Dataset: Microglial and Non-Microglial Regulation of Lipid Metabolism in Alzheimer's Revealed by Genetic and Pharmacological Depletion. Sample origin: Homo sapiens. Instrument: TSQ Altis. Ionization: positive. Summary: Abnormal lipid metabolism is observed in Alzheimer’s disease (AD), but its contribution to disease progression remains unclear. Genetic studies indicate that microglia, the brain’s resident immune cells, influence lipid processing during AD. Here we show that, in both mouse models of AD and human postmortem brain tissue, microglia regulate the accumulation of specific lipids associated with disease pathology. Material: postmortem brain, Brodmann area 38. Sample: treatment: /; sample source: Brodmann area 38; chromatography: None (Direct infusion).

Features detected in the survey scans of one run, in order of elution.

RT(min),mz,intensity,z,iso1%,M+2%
0.57,444.3,1.9e5,-,-,-
0.57,359.3,1.6e5,-,-,-
0.57,390.1,1.4e5,-,-,-
0.57,542.5,6.9e4,-,-,-
0.59,290.1,3.1e5,-,-,-
0.59,411.1,2.9e5,-,-,-
0.59,371.1,2.6e5,-,-,-
0.59,452.4,2.1e5,-,-,-
0.59,421.2,2.0e5,-,-,-
0.59,422.3,1.5e5,-,-,-
0.59,344.2,1.5e5,-,-,-
0.59,375.1,1.2e5,-,-,-
0.59,413.8,3.9e4,-,-,-
0.60,461.5,2.7e5,-,-,-
0.60,558.1,2.6e5,-,-,-
0.60,574.8,1.7e5,-,-,-
0.60,479.1,1.1e5,-,-,-
0.60,567.6,4.7e4,-,-,-
0.61,460.2,2.9e5,1,42,-
0.61,238.0,2.6e5,-,-,-
0.61,489.2,2.4e5,-,-,-
0.61,376.3,2.3e5,-,-,-
0.61,389.2,2.1e5,-,-,-
0.61,488.4,1.9e5,-,-,-
0.61,500.5,1.9e5,-,-,-
0.61,346.1,1.9e5,-,-,-
0.61,411.4,1.6e5,-,-,-
0.61,436.2,1.6e5,-,-,-
0.61,528.1,9.3e4,-,-,-
0.63,377.2,3.1e5,1,37,-
0.63,586.5,2.6e5,-,-,-
0.63,475.3,2.5e5,-,-,-
0.63,595.6,2.2e5,-,-,-
0.63,315.1,2.2e5,-,-,-
0.63,442.3,2.1e5,-,-,-
0.63,554.4,2.1e5,1,43,-
0.63,409.2,2.0e5,-,-,-
0.63,476.2,1.8e5,-,-,-
0.63,222.0,1.7e5,-,-,-
0.63,318.1,1.6e5,-,-,-
0.63,392.3,1.3e5,-,-,-
0.63,486.6,7.7e4,-,-,-
0.64,276.1,3.1e5,-,-,-
0.64,597.1,1.6e5,-,-,-
0.64,400.6,8.1e4,-,-,-
0.64,491.7,6.6e4,-,-,-
0.64,447.8,5.1e4,-,-,-
0.65,497.3,1.8e5,-,-,-
0.65,566.4,1.6e5,-,-,-
0.65,585.6,1.4e5,-,-,-
0.65,475.8,8.6e4,-,-,-
0.65,354.8,7.5e4,-,-,-
0.65,463.5,5.8e4,-,-,-
0.67,385.2,2.8e5,-,-,-
0.67,362.2,2.7e5,-,-,-
0.67,417.2,2.6e5,-,-,-
0.67,480.3,2.1e5,-,-,-
0.67,583.7,1.4e5,-,-,-
0.67,453.6,5.7e4,-,-,-
0.68,386.2,3.1e5,-,-,-
0.68,459.3,3.0e5,-,-,-
0.68,552.3,3.0e5,1,47,-
0.68,525.2,2.5e5,-,-,-
0.68,460.3,2.3e5,-,-,-
0.68,387.1,2.3e5,-,-,-
0.68,467.1,1.5e5,-,-,-
0.68,439.2,1.4e5,-,-,-
0.68,598.0,1.3e5,-,-,-
0.68,587.0,1.3e5,-,-,-
0.68,479.4,1.2e5,-,-,-
0.68,563.3,1.1e5,-,-,-
0.68,521.9,8.9e4,-,-,-
0.68,432.9,7.0e4,-,-,-
0.69,508.3,2.9e5,-,-,-
0.69,441.2,2.6e5,-,-,-
0.69,530.3,2.0e5,-,-,-
0.69,562.0,1.2e5,-,-,-
0.71,463.2,3.2e5,-,-,-
0.71,447.2,3.0e5,1,35,-
0.71,384.2,2.4e5,-,-,-
0.71,274.2,2.4e5,-,-,-
0.71,421.2,2.2e5,-,-,-
0.71,376.2,2.2e5,-,-,-
0.71,577.8,2.1e5,-,-,-
0.71,383.1,2.1e5,-,-,-
0.71,290.1,1.9e5,-,-,-
0.71,314.2,1.9e5,-,-,-
0.71,527.0,1.3e5,-,-,-
0.71,420.3,1.3e5,-,-,-
0.71,485.2,1.2e5,-,-,-
0.71,486.2,1.2e5,-,-,-
0.72,378.2,2.5e5,-,-,-
0.72,330.2,2.4e5,-,-,-
0.72,278.1,2.3e5,-,-,-
0.72,318.2,1.8e5,-,-,-
0.72,392.2,1.6e5,-,-,-
0.72,564.0,1.2e5,-,-,-
0.72,476.8,4.9e4,-,-,-
0.74,535.6,1.7e5,-,-,-
0.74,568.5,1.4e5,-,-,-
0.74,565.4,1.4e5,-,-,-
0.74,529.0,8.5e4,-,-,-
0.75,469.1,2.6e5,-,-,-
0.75,306.2,2.3e5,-,-,-
0.75,498.2,2.2e5,-,-,-
0.75,393.2,2.2e5,-,-,-
0.75,488.2,1.2e5,-,-,-
0.75,488.9,1.2e5,-,-,-
0.75,409.8,6.6e4,-,-,-
0.75,497.8,5.0e4,-,-,-
0.76,465.2,2.7e5,-,-,-
0.76,487.3,2.2e5,-,-,-
0.76,398.3,1.4e5,-,-,-
0.76,564.9,1.2e5,-,-,-
0.78,266.1,2.5e5,-,-,-
0.78,451.3,2.0e5,-,-,-
0.78,590.0,8.3e4,-,-,-
0.78,457.0,6.1e4,-,-,-
0.78,457.8,5.7e4,-,-,-
0.79,389.2,2.6e5,-,-,-
0.79,377.2,2.3e5,1,23,-
0.79,578.4,1.9e5,-,-,-
0.79,453.2,1.8e5,-,-,-
0.79,414.2,1.3e5,-,-,-
0.79,424.7,3.6e4,-,-,-
0.80,475.2,2.8e5,-,-,-
0.80,250.1,2.8e5,-,-,-
0.80,425.2,2.5e5,-,-,-
0.80,296.2,2.3e5,-,-,-
0.80,344.1,2.1e5,-,-,-
0.80,599.3,2.1e5,-,-,-
0.80,375.4,1.0e5,-,-,-
0.80,506.6,7.1e4,-,-,-
0.82,585.3,3.2e5,-,-,-
0.82,316.3,3.1e5,-,-,-
0.82,442.2,3.1e5,-,-,-
0.82,331.1,2.6e5,-,-,-
0.82,254.1,2.3e5,-,-,-
0.82,492.3,1.8e5,-,-,-
0.82,563.4,1.7e5,-,-,-
0.82,491.6,1.2e5,-,-,-
0.83,505.2,3.1e5,-,-,-
0.83,381.2,2.6e5,-,-,-
0.83,556.7,7.8e4,-,-,-
0.83,486.6,3.9e4,-,-,-
0.84,493.3,3.2e5,-,-,-
0.84,591.3,2.7e5,-,-,-
0.84,574.1,2.2e5,-,-,-
0.84,324.2,1.2e5,-,-,-
0.86,323.1,2.4e5,-,-,-
0.86,565.8,1.6e5,-,-,-
0.86,346.2,1.6e5,-,-,-
0.86,252.1,1.4e5,-,-,-
0.86,535.0,1.2e5,-,-,-
0.86,347.2,1.0e5,-,-,-
0.86,436.2,1.0e5,-,-,-
0.86,432.0,3.9e4,-,-,-
0.87,477.2,3.1e5,-,-,-
0.87,525.3,2.9e5,-,-,-
0.87,357.2,2.8e5,-,-,-
0.87,358.2,2.7e5,-,-,-
0.87,414.2,2.7e5,-,-,-
0.87,413.2,2.5e5,-,-,-
0.87,588.6,2.0e5,-,-,-
0.87,410.3,1.7e5,-,-,-
0.87,564.4,1.3e5,-,-,-
0.87,411.2,1.2e5,-,-,-
0.87,594.7,1.1e5,-,-,-
0.88,473.3,2.3e5,-,-,-
0.88,458.3,2.1e5,-,-,-
0.88,362.2,2.1e5,-,-,-
0.88,278.2,1.7e5,-,-,-
0.88,497.7,5.8e4,-,-,-
0.90,500.2,3.1e5,1,51,-
0.90,579.4,2.9e5,-,-,-
0.90,437.2,1.6e5,-,-,-
0.90,208.0,1.5e5,-,-,-
0.90,483.6,1.4e5,-,-,-
0.90,395.8,3.2e4,-,-,-
0.91,408.2,2.5e5,-,-,-
0.91,275.1,2.4e5,-,-,-
0.91,486.1,9.9e4,-,-,-
0.92,572.4,3.2e5,-,-,-
0.92,414.1,3.1e5,-,-,-
0.92,367.1,2.9e5,-,-,-
0.92,290.1,2.9e5,-,-,-
0.92,394.3,2.7e5,-,-,-
0.92,444.2,2.3e5,-,-,-
0.92,474.2,1.9e5,-,-,-
0.92,440.3,1.6e5,-,-,-
0.92,250.1,1.2e5,-,-,-
0.94,432.3,2.9e5,-,-,-
0.95,318.1,2.9e5,-,-,-
0.95,475.3,2.7e5,-,-,-
0.95,453.4,1.6e5,-,-,-
0.95,455.0,1.3e5,-,-,-
0.95,454.2,1.0e5,-,-,-
0.96,289.1,3.1e5,-,-,-
0.96,509.3,3.1e5,-,-,-
0.96,390.2,1.8e5,-,-,-
0.96,352.2,1.7e5,-,-,-
